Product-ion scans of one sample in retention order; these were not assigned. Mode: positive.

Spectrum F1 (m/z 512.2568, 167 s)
strong (>15%): 119.053, 120.079, 136.075, 155.083, 217.134, 230.112, 245.132, 261.124, 430.190, 502.277.

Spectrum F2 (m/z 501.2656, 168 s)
strong (>15%): 136.075, 155.080, 183.149, 184.074, 213.088, 229.102, 230.111, 233.127, 261.124, 337.224.

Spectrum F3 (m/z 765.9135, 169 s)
strong (>15%): 155.079, 229.156, 302.156, 530.305. weak (<15%): 233.129, 245.133, 252.137, 274.152, 337.225, 365.217.

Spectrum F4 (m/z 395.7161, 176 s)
strong (>15%): 70.067, 120.081, 136.076, 155.085, 217.134, 229.155, 233.135, 245.128, 261.121, 290.148.

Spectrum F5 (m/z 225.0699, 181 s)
strong (>15%): 179.061, 207.057. weak (<15%): 130.033, 152.051, 168.938, 170.055, 180.056, 181.075, 197.065, 208.054.

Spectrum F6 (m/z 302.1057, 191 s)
strong (>15%): 152.035, 153.042, 164.039, 238.089, 256.095, 257.097. weak (<15%): 79.059, 119.066, 121.064, 194.101.

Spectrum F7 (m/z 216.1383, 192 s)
strong (>15%): 159.065, 216.139. weak (<15%): 119.965, 130.061, 160.071, 169.136, 172.067, 173.080.

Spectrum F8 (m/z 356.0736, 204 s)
strong (>15%): 179.060, 207.053, 219.021, 225.068, 237.035, 253.047, 255.046, 273.052. weak (<15%): 86.097, 152.051.

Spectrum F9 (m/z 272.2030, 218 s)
strong (>15%): 159.069, 172.075, 184.073, 185.084, 186.094, 270.185, 272.203. weak (<15%): 160.066, 174.071, 175.063.

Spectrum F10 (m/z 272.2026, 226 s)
strong (>15%): 159.068, 172.076, 184.074, 270.187, 272.201. weak (<15%): 160.066, 168.079, 173.081, 185.081, 186.086.

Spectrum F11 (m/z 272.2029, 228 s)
strong (>15%): 159.066, 172.072, 184.075, 185.079, 270.184, 272.201. weak (<15%): 173.081, 175.058, 186.090, 188.074.

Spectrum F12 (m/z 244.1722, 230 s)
strong (>15%): 159.066, 172.075, 184.076, 242.153, 244.170. weak (<15%): 160.072, 168.079, 175.059, 185.083, 186.088.

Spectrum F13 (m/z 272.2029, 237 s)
strong (>15%): 159.067, 172.077, 184.075, 185.082, 270.188, 272.201. weak (<15%): 168.083, 173.081, 175.062, 186.088.

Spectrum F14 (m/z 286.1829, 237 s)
strong (>15%): 146.061, 162.050, 175.061, 176.071, 183.073, 184.074, 186.081, 187.053, 198.093, 284.195.

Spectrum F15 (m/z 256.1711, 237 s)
strong (>15%): 147.070, 159.065, 162.050, 172.075, 175.065, 184.073, 186.059, 188.073, 189.081, 256.171.

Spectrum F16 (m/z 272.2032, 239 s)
strong (>15%): 159.069, 172.075, 184.076, 270.183, 272.201. weak (<15%): 160.071, 168.077, 173.080, 175.061, 185.081.

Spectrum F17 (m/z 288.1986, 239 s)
strong (>15%): 158.057, 159.066, 160.068, 172.073, 175.065, 184.072, 186.053, 188.070, 240.135, 286.184.

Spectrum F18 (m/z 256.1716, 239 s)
strong (>15%): 146.058, 159.070, 172.075, 173.077, 174.054, 175.061, 184.073, 186.054, 202.084, 256.172.

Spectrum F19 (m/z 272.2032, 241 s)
strong (>15%): 159.067, 184.074, 270.185, 272.200. weak (<15%): 160.074, 172.077, 173.082, 185.082, 186.091, 198.085.

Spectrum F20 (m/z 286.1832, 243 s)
strong (>15%): 159.070, 175.063, 184.076, 186.068, 188.068, 198.088, 286.179. weak (<15%): 130.069, 146.059, 162.058.

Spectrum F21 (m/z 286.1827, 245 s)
strong (>15%): 146.057, 159.068, 162.055, 175.065, 184.074, 185.079, 186.059, 198.092, 199.096, 286.179.

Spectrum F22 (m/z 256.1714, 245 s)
strong (>15%): 146.066, 159.071, 172.077, 175.064, 176.070, 184.076, 185.079, 186.055, 187.057, 214.085.

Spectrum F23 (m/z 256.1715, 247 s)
strong (>15%): 159.068, 172.076, 175.064, 184.077, 186.056, 256.172. weak (<15%): 146.061, 147.064, 188.072, 200.071.

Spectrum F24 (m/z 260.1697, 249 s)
strong (>15%): 175.064, 260.168. weak (<15%): 146.061, 147.068, 176.068, 188.072, 189.077.

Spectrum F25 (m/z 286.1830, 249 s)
strong (>15%): 146.061, 159.067, 162.057, 172.078, 175.063, 176.070, 183.068, 184.076, 186.058, 198.092.

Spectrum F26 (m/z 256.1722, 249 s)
strong (>15%): 147.068, 159.067, 168.081, 172.079, 175.061, 184.075, 185.084, 186.059, 188.070, 256.173.

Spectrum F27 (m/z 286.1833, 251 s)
strong (>15%): 159.067, 175.064, 184.077, 198.091, 284.203, 286.182. weak (<15%): 158.062, 162.053, 185.083, 188.069.

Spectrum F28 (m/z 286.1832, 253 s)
strong (>15%): 159.067, 172.074, 175.064, 184.074, 188.070, 198.089, 199.095, 286.181. weak (<15%): 162.055, 185.080.

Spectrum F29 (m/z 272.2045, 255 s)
strong (>15%): 159.068, 172.076, 184.076, 270.186, 272.201. weak (<15%): 160.072, 168.079, 173.079, 185.082, 186.089.

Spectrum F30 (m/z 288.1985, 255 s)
strong (>15%): 159.066, 175.062, 198.089, 286.181, 288.197. weak (<15%): 146.060, 172.076, 184.075, 186.080, 188.071.

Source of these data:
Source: Pseudomonas aeruginosa
Instrument: microTOF LC
Study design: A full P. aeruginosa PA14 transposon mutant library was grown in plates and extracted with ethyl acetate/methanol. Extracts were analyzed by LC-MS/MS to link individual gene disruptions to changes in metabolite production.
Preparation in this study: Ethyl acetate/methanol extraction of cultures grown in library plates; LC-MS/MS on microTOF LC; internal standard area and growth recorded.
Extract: ethyl acetate/methanol
Strain: PA14
Genotype: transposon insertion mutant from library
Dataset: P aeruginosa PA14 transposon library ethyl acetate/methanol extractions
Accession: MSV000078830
